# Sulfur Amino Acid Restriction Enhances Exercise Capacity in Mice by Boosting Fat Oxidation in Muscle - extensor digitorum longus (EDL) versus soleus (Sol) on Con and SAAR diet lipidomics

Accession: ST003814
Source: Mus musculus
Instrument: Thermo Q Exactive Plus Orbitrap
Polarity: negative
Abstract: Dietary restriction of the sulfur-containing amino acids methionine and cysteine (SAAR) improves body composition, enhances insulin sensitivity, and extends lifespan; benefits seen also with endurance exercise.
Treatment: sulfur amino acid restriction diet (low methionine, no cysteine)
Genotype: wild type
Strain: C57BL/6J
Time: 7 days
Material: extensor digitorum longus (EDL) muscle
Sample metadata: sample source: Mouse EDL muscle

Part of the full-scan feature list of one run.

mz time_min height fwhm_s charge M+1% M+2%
349.275 9.55 2.0e5 22 - - -
245.103 9.55 1.8e5 31 - - -
363.215 9.55 1.8e5 7 - - -
464.037 9.55 1.7e5 8 - - -
215.092 9.55 1.7e5 35 - - -
299.699 9.55 1.6e5 7 - - -
259.119 9.55 1.6e5 8 - - -
787.464 9.55 1.6e5 7 - - -
411.215 9.55 1.5e5 7 - - -
243.124 9.55 1.5e5 7 - - -
677.985 9.55 1.4e5 14 - - -
397.177 9.55 1.2e5 6 - - -
629.479 9.58 6.8e5 7 1 36 -
460.043 9.58 6.1e5 11 1 12 105
490.302 9.58 4.4e5 14 - - -
488.331 9.58 3.8e5 14 - - -
431.329 9.58 3.1e5 10 - - -
624.500 9.58 2.8e5 6 - - -
479.283 9.58 2.7e5 11 - - -
779.622 9.58 2.6e5 8 - - -
476.082 9.58 2.4e5 10 - - -
475.082 9.58 2.1e5 11 - - -
625.504 9.58 2.0e5 6 - - -
979.843 9.58 1.6e5 7 - - -
439.163 9.58 1.6e5 10 - - -
471.082 9.58 1.5e5 8 - - -
284.177 9.58 1.4e5 10 - - -
563.409 9.58 1.3e5 7 - - -
497.421 9.58 1.2e5 15 - - -
298.708 9.58 9.4e4 7 - - -
681.401 9.60 3.1e5 8 1 47 -
572.417 9.60 2.5e5 17 - - -
341.197 9.60 2.2e5 14 - - -
612.448 9.60 1.4e5 13 - - -
257.140 9.60 1.4e5 14 - - -
384.312 9.60 1.1e5 6 - - -
543.332 9.60 9.9e4 8 - - -
509.421 9.62 7.2e5 17 - - -
239.202 9.62 5.7e5 17 1 19 -
539.431 9.62 4.6e5 17 1 36 -
826.487 9.62 4.2e5 22 1 46 -
886.508 9.62 3.3e5 45 - - -
596.393 9.62 1.5e5 10 - - -
464.211 9.62 1.4e5 11 - - -
519.311 9.62 1.1e5 7 - - -
637.505 9.62 1.1e5 8 - - -
340.294 9.62 9.3e4 15 - - -
516.391 9.62 8.6e4 13 - - -
353.306 9.65 3.7e5 14 - - -
717.411 9.65 3.6e5 8 - - -
647.408 9.65 3.4e5 7 - - -
957.597 9.65 2.2e5 10 - - -
664.965 9.65 1.6e5 40 - - -
609.474 9.65 1.3e5 14 - - -
507.405 9.65 1.2e5 17 - - -
491.305 9.65 1.1e5 11 - - -
571.385 9.65 9.3e4 11 - - -
978.565 9.65 8.6e4 13 - - -
971.614 9.67 3.9e5 7 - - -
793.635 9.67 2.3e5 8 - - -
537.452 9.67 1.6e5 27 - - -
719.511 9.67 1.5e5 8 - - -
528.391 9.67 1.4e5 10 - - -
905.559 9.67 1.4e5 25 - - -
457.317 9.67 1.3e5 7 - - -
363.290 9.67 1.2e5 22 - - -
769.454 9.67 1.1e5 6 - - -
538.455 9.67 1.1e5 10 - - -
611.490 9.67 1.0e5 8 - - -
287.202 9.67 9.5e4 14 - - -
623.490 9.67 9.3e4 39 - - -
451.252 9.69 7.0e5 10 1 25 -
741.531 9.69 7.0e5 7 1 46 -
985.629 9.69 6.5e5 7 1 69 -
542.197 9.69 5.2e5 10 1 40 -
474.059 9.69 5.0e5 18 1 28 97
449.192 9.69 3.7e5 10 - - -
979.614 9.69 3.3e5 4 - - -
465.395 9.69 2.9e5 22 1 33 -
707.383 9.69 2.8e5 6 - - -
391.230 9.69 2.6e5 10 - - -
752.307 9.69 2.5e5 8 - - -
754.305 9.69 2.2e5 7 - - -
559.226 9.69 1.9e5 22 - - -
478.053 9.69 1.9e5 8 - - -
327.290 9.69 1.9e5 14 - - -
689.406 9.69 1.8e5 11 1 66 -
453.212 9.69 1.7e5 18 - - -
765.640 9.69 1.7e5 7 - - -
387.290 9.69 1.7e5 32 - - -
544.421 9.69 1.7e5 17 - - -
993.859 9.69 1.7e5 11 1 64 -
887.512 9.69 1.6e5 51 1 36 -
271.119 9.69 1.5e5 7 - - -
515.301 9.69 1.5e5 10 - - -
870.513 9.69 1.4e5 11 - - -
490.098 9.69 1.4e5 7 - - -
488.098 9.69 1.3e5 11 - - -
373.275 9.69 1.2e5 58 - - -
828.497 9.69 1.1e5 7 - - -
545.399 9.69 1.1e5 8 - - -
487.393 9.69 1.1e5 6 - - -
287.114 9.69 1.1e5 28 - - -
313.749 9.69 1.0e5 11 - - -
477.223 9.72 6.7e5 21 - - -
481.426 9.72 6.6e5 10 1 35 -
731.426 9.72 5.9e5 8 1 43 -
611.469 9.72 4.7e5 8 1 42 -
465.304 9.72 3.2e5 15 1 43 -
493.298 9.72 3.1e5 10 1 36 -
511.437 9.72 2.7e5 15 1 41 -
491.098 9.72 2.4e5 11 - - -
469.353 9.72 2.4e5 13 - - -
525.416 9.72 1.8e5 21 - - -
453.179 9.72 1.8e5 20 - - -
748.585 9.72 1.6e5 13 1 66 -
721.565 9.72 1.6e5 8 - - -
489.097 9.72 1.6e5 8 - - -
495.259 9.72 1.5e5 11 - - -
834.465 9.72 1.2e5 14 - - -
558.448 9.72 1.2e5 7 - - -
423.222 9.72 1.1e5 7 - - -
471.348 9.72 1.1e5 21 - - -
969.649 9.72 1.0e5 6 - - -
317.160 9.72 9.8e4 17 - - -
229.108 9.72 9.2e4 20 - - -
517.403 9.72 8.4e4 13 - - -
633.450 9.74 4.4e5 6 1 35 -
389.291 9.74 4.4e5 17 1 27 -
923.378 9.74 3.6e5 7 1 59 64
223.028 9.74 3.2e5 8 - - -
427.307 9.74 2.5e5 17 - - -
377.231 9.74 1.9e5 8 - - -
771.469 9.74 1.8e5 15 1 52 -
355.322 9.74 1.5e5 15 - - -
418.275 9.74 1.4e5 7 - - -
655.333 9.74 1.2e5 10 - - -
485.098 9.74 1.2e5 18 - - -
813.430 9.74 1.1e5 15 - - -
585.343 9.74 1.0e5 14 - - -
458.086 9.74 1.0e5 7 - - -
607.494 9.74 9.9e4 18 - - -
531.429 9.74 9.5e4 8 - - -
253.144 9.74 8.9e4 14 - - -
541.426 9.76 8.2e5 8 1 36 -
563.409 9.76 5.6e5 8 1 46 -
289.217 9.76 5.2e5 10 1 17 -
313.080 9.76 4.0e5 8 - - -
379.247 9.76 3.4e5 8 - - -
645.412 9.76 2.2e5 8 1 40 -
397.332 9.76 1.9e5 18 1 34 -
645.131 9.76 1.9e5 7 - - -
265.217 9.76 1.4e5 43 - - -
477.394 9.76 1.2e5 20 - - -
557.479 9.76 1.1e5 4 - - -
672.149 9.76 1.1e5 7 - - -
555.474 9.76 1.1e5 6 - - -
250.145 9.76 9.5e4 28 - - -
377.306 9.76 9.4e4 8 - - -
593.479 9.76 8.7e4 38 - - -
275.202 9.79 3.1e5 21 - - -
391.208 9.79 1.5e5 6 - - -
740.616 9.79 1.2e5 10 - - -
647.128 9.79 1.0e5 6 - - -
464.314 9.81 7.2e5 10 1 23 -
685.396 9.81 2.6e5 15 1 36 -
904.556 9.81 2.3e5 34 - - -
927.813 9.81 1.9e5 7 1 62 -
852.503 9.81 1.8e5 32 1 63 -
701.391 9.81 1.3e5 7 - - -
551.408 9.81 1.2e5 6 - - -
523.437 9.83 1.6e5 32 1 45 -
687.411 9.83 1.5e5 20 - - -
337.236 9.83 1.4e5 8 - - -
553.228 9.83 1.3e5 7 - - -
551.431 9.83 1.2e5 15 - - -
737.641 9.83 1.2e5 7 - - -
471.332 9.83 1.2e5 11 - - -
375.234 9.83 1.2e5 18 - - -
299.150 9.83 1.0e5 17 - - -
569.458 9.83 9.6e4 7 - - -
257.239 9.83 8.6e4 10 - - -
733.566 9.86 4.3e5 11 1 64 -
719.426 9.86 3.2e5 13 - - -
415.307 9.86 3.0e5 20 - - -
478.227 9.86 2.0e5 18 - - -
581.478 9.86 1.4e5 13 - - -
411.194 9.86 1.4e5 14 - - -
597.400 9.86 1.3e5 27 - - -
281.176 9.86 1.2e5 8 - - -
371.280 9.86 1.0e5 7 - - -
441.212 9.86 9.5e4 14 - - -
487.182 9.86 8.7e4 15 - - -
760.585 9.88 5.3e5 13 1 50 -
757.610 9.88 4.2e5 13 1 53 -
810.492 9.88 2.0e5 29 1 69 -
973.629 9.88 2.0e5 8 1 54 -
669.510 9.88 1.7e5 8 - - -
591.441 9.88 1.6e5 7 - - -
425.231 9.88 1.5e5 7 - - -
